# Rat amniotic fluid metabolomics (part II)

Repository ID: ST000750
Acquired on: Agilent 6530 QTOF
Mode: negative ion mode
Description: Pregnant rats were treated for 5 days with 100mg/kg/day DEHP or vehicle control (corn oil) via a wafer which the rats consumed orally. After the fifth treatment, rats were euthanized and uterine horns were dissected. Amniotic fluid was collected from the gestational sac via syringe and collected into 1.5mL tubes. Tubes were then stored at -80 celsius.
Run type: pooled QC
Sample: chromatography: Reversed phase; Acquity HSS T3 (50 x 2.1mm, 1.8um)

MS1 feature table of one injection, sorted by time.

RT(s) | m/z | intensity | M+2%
425 | 211.061 | 1.1e3 | -
430 | 240.085 | 1.3e3 | -
431 | 235.925 | 1.1e3 | -
433 | 140.986 | 4.4e3 | -
433 | 164.928 | 4.4e3 | -
438 | 180.973 | 2.9e3 | -
438 | 300.902 | 1.0e3 | -
440 | 113.988 | 9.9e2 | -
442 | 372.900 | 9.7e2 | -
444 | 204.066 | 2.9e3 | -
444 | 457.116 | 1.3e3 | -
444 | 435.105 | 1.7e3 | -
445 | 205.064 | 1.5e3 | -
445 | 497.073 | 1.0e3 | -
445 | 403.093 | 2.3e3 | 36
446 | 429.086 | 2.1e3 | -
449 | 248.962 | 1.6e3 | -
449 | 208.061 | 1.0e3 | -
449 | 233.020 | 2.1e3 | -
449 | 222.991 | 1.3e3 | -
452 | 102.957 | 2.8e3 | -
453 | 132.867 | 2.2e3 | -
456 | 130.962 | 1.1e3 | -
457 | 559.155 | 3.5e3 | 36
457 | 569.185 | 1.5e3 | -
458 | 421.135 | 1.5e3 | -
458 | 230.955 | 9.6e2 | -
459 | 144.045 | 1.1e3 | -
460 | 181.014 | 1.5e3 | -
461 | 374.222 | 4.8e3 | 34
462 | 384.250 | 9.5e2 | -
464 | 207.931 | 1.5e3 | -
464 | 274.070 | 1.3e3 | -
467 | 92.928 | 1.0e3 | -
468 | 130.962 | 1.1e3 | -
468 | 161.045 | 1.2e3 | -
470 | 152.978 | 1.1e3 | -
473 | 197.025 | 1.3e3 | -
474 | 248.961 | 2.1e3 | -
475 | 196.025 | 3.9e3 | -
476 | 378.918 | 1.1e3 | -
477 | 377.135 | 1.0e3 | -
478 | 245.093 | 1.2e3 | -
479 | 161.047 | 1.0e3 | -
480 | 130.087 | 1.0e3 | -
482 | 104.954 | 1.0e3 | -
483 | 372.899 | 1.1e3 | -
485 | 238.931 | 1.0e3 | -
486 | 304.914 | 1.7e3 | -
486 | 232.916 | 1.7e3 | -
489 | 361.037 | 2.3e3 | -
490 | 269.010 | 4.1e3 | -
490 | 258.982 | 1.7e3 | -
490 | 130.963 | 1.2e3 | -
491 | 391.137 | 1.5e3 | -
492 | 194.983 | 2.1e3 | -
492 | 297.037 | 1.9e3 | -
493 | 205.012 | 3.4e3 | -
493 | 270.096 | 1.1e3 | -
495 | 235.925 | 1.0e3 | -
497 | 173.081 | 3.5e3 | -
498 | 426.190 | 1.7e3 | -
498 | 190.928 | 1.1e3 | -
498 | 230.955 | 9.5e2 | -
499 | 221.946 | 1.0e3 | -
500 | 180.973 | 3.0e3 | -
500 | 207.930 | 1.3e3 | -
501 | 744.370 | 3.1e3 | -
501 | 258.981 | 1.3e3 | -
502 | 248.962 | 1.8e3 | -
503 | 171.065 | 1.8e3 | -
506 | 159.102 | 1.3e3 | -
506 | 130.964 | 1.2e3 | -
506 | 178.976 | 1.9e3 | -
506 | 130.962 | 1.0e3 | -
507 | 488.227 | 1.7e3 | -
507 | 175.050 | 1.6e3 | -
508 | 456.200 | 2.2e3 | -
508 | 611.067 | 1.5e3 | -
509 | 471.079 | 3.4e3 | -
509 | 549.098 | 1.7e3 | -
509 | 911.204 | 1.4e3 | -
509 | 533.055 | 1.3e3 | -
509 | 844.220 | 2.2e3 | -
509 | 772.220 | 1.3e3 | -
510 | 415.128 | 2.7e3 | -
510 | 765.200 | 1.4e3 | -
510 | 479.110 | 1.2e3 | -
510 | 833.201 | 1.1e3 | -
510 | 441.123 | 2.1e3 | -
510 | 385.114 | 1.5e3 | -
510 | 779.242 | 1.5e3 | -
511 | 569.146 | 3.0e3 | -
511 | 505.975 | 2.9e3 | 85
511 | 435.163 | 1.9e3 | -
511 | 547.164 | 1.3e3 | -
511 | 491.060 | 1.1e3 | -
511 | 739.230 | 1.1e3 | -
511 | 894.311 | 3.2e3 | -
511 | 445.060 | 2.3e3 | -
511 | 443.105 | 1.9e3 | -
511 | 710.251 | 1.6e3 | -
511 | 347.304 | 1.5e3 | -
511 | 143.086 | 1.5e3 | -
511 | 791.199 | 1.4e3 | -
511 | 471.006 | 1.2e3 | -
511 | 729.232 | 9.9e2 | -
511 | 509.969 | 9.4e2 | -
512 | 239.144 | 5.1e3 | -
512 | 391.139 | 4.8e3 | -
512 | 831.228 | 2.1e3 | -
512 | 283.134 | 1.9e3 | -
512 | 755.245 | 1.6e3 | -
512 | 221.133 | 1.3e3 | -
512 | 790.194 | 1.0e3 | -
513 | 744.242 | 1.2e3 | -
513 | 783.223 | 1.3e3 | -
513 | 774.212 | 1.2e3 | -
514 | 843.216 | 4.4e3 | -
514 | 771.217 | 2.7e3 | -
514 | 465.065 | 2.9e3 | -
514 | 849.231 | 1.5e3 | -
514 | 773.216 | 1.4e3 | -
515 | 482.112 | 2.3e3 | -
515 | 533.052 | 1.5e3 | 31
515 | 911.202 | 1.4e3 | -
515 | 605.050 | 9.4e2 | -
515 | 471.079 | 3.4e3 | 40
515 | 549.097 | 2.0e3 | -
515 | 611.067 | 1.6e3 | -
516 | 269.009 | 1.1e3 | -
517 | 159.102 | 1.0e3 | -
520 | 130.087 | 9.9e2 | -
520 | 207.051 | 9.8e2 | -
521 | 145.087 | 9.6e2 | -
523 | 232.915 | 1.6e3 | -
523 | 304.079 | 1.2e3 | -
526 | 161.046 | 1.1e3 | -
527 | 248.961 | 2.1e3 | -
527 | 381.111 | 1.1e3 | -
528 | 359.125 | 2.5e3 | -
529 | 230.956 | 1.1e3 | -
529 | 175.959 | 1.1e3 | -
530 | 316.947 | 1.0e3 | -
534 | 152.979 | 9.5e2 | -
536 | 717.290 | 4.5e3 | 13
536 | 545.095 | 2.7e3 | -
536 | 551.112 | 1.3e3 | -
536 | 775.247 | 1.1e3 | -
536 | 473.096 | 3.1e3 | 38
536 | 785.276 | 1.8e3 | -
536 | 348.318 | 1.1e3 | -
536 | 535.067 | 1.1e3 | -
537 | 467.081 | 1.3e3 | -
537 | 116.929 | 1.1e3 | -
537 | 613.081 | 1.2e3 | -
542 | 300.901 | 9.4e2 | -
546 | 310.931 | 2.2e3 | -
547 | 134.866 | 2.6e3 | -
547 | 345.137 | 1.2e3 | -
548 | 130.962 | 1.4e3 | -
549 | 136.863 | 9.5e2 | -
550 | 363.181 | 1.1e3 | -
550 | 197.022 | 1.1e3 | -
552 | 178.976 | 1.9e3 | -
555 | 967.004 | 2.3e3 | -
557 | 365.085 | 3.2e3 | -
557 | 355.057 | 1.2e3 | -
559 | 159.101 | 1.0e3 | -
565 | 345.135 | 1.5e3 | -
565 | 300.903 | 1.4e3 | -
565 | 161.045 | 9.8e2 | -
566 | 256.954 | 1.1e3 | -
568 | 175.959 | 1.1e3 | -
569 | 157.011 | 1.0e3 | -
571 | 347.149 | 9.9e2 | -
572 | 159.102 | 2.2e3 | -
574 | 417.119 | 2.8e3 | -
575 | 197.023 | 1.0e3 | -
576 | 161.047 | 9.9e2 | -
576 | 235.925 | 1.4e3 | -
578 | 205.840 | 1.1e3 | -
579 | 372.900 | 1.0e3 | -
582 | 152.979 | 1.0e3 | -
583 | 130.962 | 1.3e3 | -
587 | 190.928 | 1.3e3 | -
593 | 190.930 | 1.1e3 | -
594 | 239.903 | 9.9e2 | -
594 | 207.836 | 9.5e2 | -
594 | 146.937 | 9.4e2 | -
596 | 483.176 | 2.1e3 | 63
597 | 493.205 | 1.5e3 | -
597 | 325.179 | 1.2e3 | -
597 | 325.175 | 9.8e2 | -
598 | 335.208 | 9.3e2 | -
598 | 335.204 | 1.1e3 | -
599 | 256.954 | 1.0e3 | -
599 | 215.032 | 9.9e2 | -
604 | 197.022 | 9.8e2 | -
606 | 190.928 | 1.4e3 | -
607 | 145.087 | 1.6e3 | -
607 | 130.961 | 1.3e3 | -
609 | 355.168 | 9.5e2 | -
611 | 238.931 | 9.5e2 | -
613 | 205.839 | 9.5e2 | -
618 | 207.836 | 1.1e3 | -
618 | 170.943 | 9.3e2 | -
618 | 232.915 | 2.0e3 | -
619 | 175.959 | 1.0e3 | -
619 | 239.905 | 1.0e3 | -
624 | 261.134 | 1.1e3 | -
624 | 868.393 | 1.1e3 | -
628 | 178.975 | 1.9e3 | -
630 | 219.847 | 9.4e2 | -
631 | 239.903 | 9.7e2 | -
632 | 190.928 | 1.4e3 | -
633 | 255.822 | 9.4e2 | -
635 | 207.933 | 1.3e3 | -
637 | 130.956 | 1.2e3 | -
637 | 261.039 | 9.4e2 | -
637 | 161.045 | 9.8e2 | -
638 | 230.956 | 1.0e3 | -
639 | 178.973 | 1.6e3 | -
639 | 300.903 | 1.0e3 | -
640 | 166.924 | 2.1e3 | -
641 | 317.114 | 2.2e3 | -
645 | 363.180 | 1.5e3 | -
645 | 265.851 | 1.1e3 | -
645 | 197.023 | 9.4e2 | -
647 | 209.079 | 1.8e3 | -
647 | 130.956 | 1.3e3 | -
651 | 257.819 | 9.7e2 | -
652 | 372.900 | 1.1e3 | -
655 | 160.841 | 1.1e3 | -
655 | 159.101 | 1.0e3 | -
658 | 353.152 | 9.4e2 | -
660 | 239.903 | 9.6e2 | -
662 | 230.954 | 1.2e3 | -
664 | 301.070 | 9.9e2 | -
665 | 146.937 | 1.1e3 | -
666 | 317.114 | 1.8e3 | -
667 | 171.102 | 4.3e3 | -
667 | 152.979 | 1.0e3 | -
672 | 178.975 | 1.8e3 | -
674 | 238.930 | 1.0e3 | -
676 | 258.090 | 1.2e3 | -
682 | 230.953 | 9.5e2 | -
684 | 170.943 | 9.4e2 | -
693 | 600.389 | 3.6e3 | 37
694 | 300.902 | 1.1e3 | -
696 | 213.081 | 1.5e3 | -
696 | 130.956 | 1.5e3 | -
697 | 197.020 | 9.5e2 | -
700 | 256.955 | 1.1e3 | -
701 | 304.914 | 2.1e3 | -
704 | 159.102 | 2.9e3 | -
706 | 239.903 | 1.1e3 | -
706 | 230.955 | 1.2e3 | -
707 | 248.961 | 2.2e3 | -
710 | 175.959 | 1.1e3 | -
712 | 255.822 | 9.8e2 | -
713 | 255.114 | 1.6e3 | -
713 | 235.925 | 1.5e3 | -
715 | 381.106 | 1.2e3 | -
715 | 300.900 | 9.6e2 | -
716 | 265.851 | 1.1e3 | -
717 | 347.149 | 3.2e3 | -
725 | 178.973 | 1.8e3 | -
727 | 190.928 | 1.8e3 | -
727 | 130.954 | 1.7e3 | -
729 | 255.114 | 1.7e3 | -
730 | 331.130 | 2.1e3 | -
731 | 178.977 | 1.5e3 | -
735 | 272.150 | 1.3e3 | -
735 | 378.918 | 1.4e3 | -
737 | 145.930 | 1.3e3 | -
737 | 214.145 | 9.8e2 | -
738 | 146.937 | 1.2e3 | -
738 | 372.901 | 1.1e3 | -
738 | 171.102 | 9.6e2 | -
741 | 440.886 | 9.6e2 | -
741 | 130.952 | 1.7e3 | -
744 | 219.847 | 1.2e3 | -
744 | 152.979 | 1.2e3 | -
744 | 197.022 | 1.0e3 | -
746 | 239.903 | 1.1e3 | -
749 | 178.974 | 1.6e3 | -
749 | 131.072 | 1.1e3 | -
750 | 205.840 | 1.2e3 | -
756 | 130.953 | 1.7e3 | -
756 | 301.119 | 1.7e3 | -
759 | 207.931 | 1.6e3 | -
759 | 146.937 | 1.2e3 | -
761 | 178.973 | 1.7e3 | -
765 | 219.847 | 1.2e3 | -
766 | 257.819 | 1.2e3 | -
768 | 239.128 | 1.0e3 | -
768 | 713.474 | 9.3e2 | -
770 | 173.118 | 2.9e3 | -
770 | 152.981 | 9.7e2 | -
771 | 217.864 | 1.1e3 | -
773 | 178.974 | 1.7e3 | -
774 | 256.073 | 1.0e3 | -
774 | 716.851 | 9.5e2 | -
775 | 130.952 | 2.1e3 | -
777 | 130.949 | 1.7e3 | -
779 | 331.153 | 1.3e3 | -
781 | 130.953 | 2.1e3 | -
782 | 230.955 | 1.2e3 | -
782 | 201.113 | 1.2e3 | -
782 | 144.924 | 1.1e3 | -
783 | 269.046 | 1.9e3 | -
783 | 313.120 | 1.7e3 | -
785 | 207.933 | 1.4e3 | -
786 | 235.925 | 1.5e3 | -
787 | 207.931 | 1.6e3 | -
790 | 956.976 | 1.0e3 | -
794 | 188.950 | 1.2e3 | -
796 | 190.933 | 1.8e3 | -
797 | 256.951 | 1.1e3 | -
801 | 190.929 | 2.1e3 | -
802 | 269.176 | 1.6e3 | -
802 | 256.953 | 1.0e3 | -
802 | 223.097 | 3.5e3 | -
802 | 309.135 | 1.5e3 | -
807 | 257.819 | 1.3e3 | -
807 | 313.119 | 2.0e3 | -
812 | 381.122 | 3.1e3 | 35
812 | 230.954 | 1.0e3 | -
813 | 345.145 | 2.6e3 | -
814 | 943.999 | 2.2e3 | -
814 | 232.915 | 1.8e3 | -
815 | 185.118 | 9.4e2 | -
815 | 248.961 | 2.1e3 | -
815 | 219.847 | 1.2e3 | -
817 | 230.956 | 1.1e3 | -
818 | 217.865 | 9.9e2 | -
820 | 130.950 | 2.5e3 | -
822 | 230.953 | 1.1e3 | -
824 | 230.957 | 9.7e2 | -
825 | 136.863 | 1.0e3 | -
825 | 215.869 | 1.3e3 | -
829 | 152.979 | 1.3e3 | -
832 | 239.902 | 1.0e3 | -
832 | 235.926 | 1.1e3 | -
832 | 221.845 | 1.0e3 | -
833 | 219.847 | 1.3e3 | -
833 | 368.889 | 9.6e2 | -
835 | 230.955 | 1.0e3 | -
839 | 381.122 | 3.6e3 | 35
839 | 345.145 | 2.3e3 | -
841 | 205.839 | 1.7e3 | -
843 | 248.961 | 2.4e3 | -
845 | 313.119 | 4.1e3 | -
845 | 207.930 | 1.4e3 | -
846 | 136.863 | 9.5e2 | -
846 | 267.848 | 1.3e3 | -
847 | 238.931 | 9.4e2 | -
847 | 233.079 | 1.2e3 | -
848 | 219.848 | 1.1e3 | -
848 | 239.906 | 9.6e2 | -
848 | 221.946 | 2.4e3 | -
849 | 233.083 | 1.3e3 | -
850 | 207.932 | 1.2e3 | -
850 | 170.942 | 1.0e3 | -
853 | 251.129 | 1.1e3 | -
853 | 228.160 | 1.4e3 | -
853 | 207.930 | 1.3e3 | -
854 | 379.168 | 5.3e3 | 48
854 | 389.197 | 4.4e3 | -
855 | 232.915 | 1.8e3 | -
856 | 267.030 | 1.4e3 | -
860 | 221.843 | 1.2e3 | -
860 | 173.119 | 9.7e2 | -
862 | 230.956 | 1.1e3 | -
862 | 239.902 | 1.1e3 | -
864 | 300.905 | 1.1e3 | -
865 | 207.932 | 1.5e3 | -
865 | 265.851 | 1.5e3 | -
865 | 146.937 | 1.3e3 | -
866 | 140.986 | 4.1e3 | -
866 | 178.973 | 1.8e3 | -
866 | 163.896 | 1.1e3 | -
867 | 347.186 | 1.7e3 | -
867 | 190.928 | 2.0e3 | -
869 | 170.870 | 1.1e3 | -
870 | 349.096 | 1.2e3 | -
870 | 313.120 | 5.0e3 | -
871 | 280.168 | 1.4e3 | -
871 | 300.901 | 1.2e3 | -
871 | 217.866 | 1.0e3 | -
872 | 239.904 | 1.0e3 | -
872 | 300.905 | 9.6e2 | -
873 | 115.040 | 2.6e3 | -
873 | 329.190 | 1.7e3 | -
873 | 438.177 | 1.0e3 | -
874 | 361.126 | 1.6e3 | -
877 | 145.928 | 9.5e2 | -
878 | 225.148 | 2.1e3 | -
880 | 146.938 | 1.3e3 | -
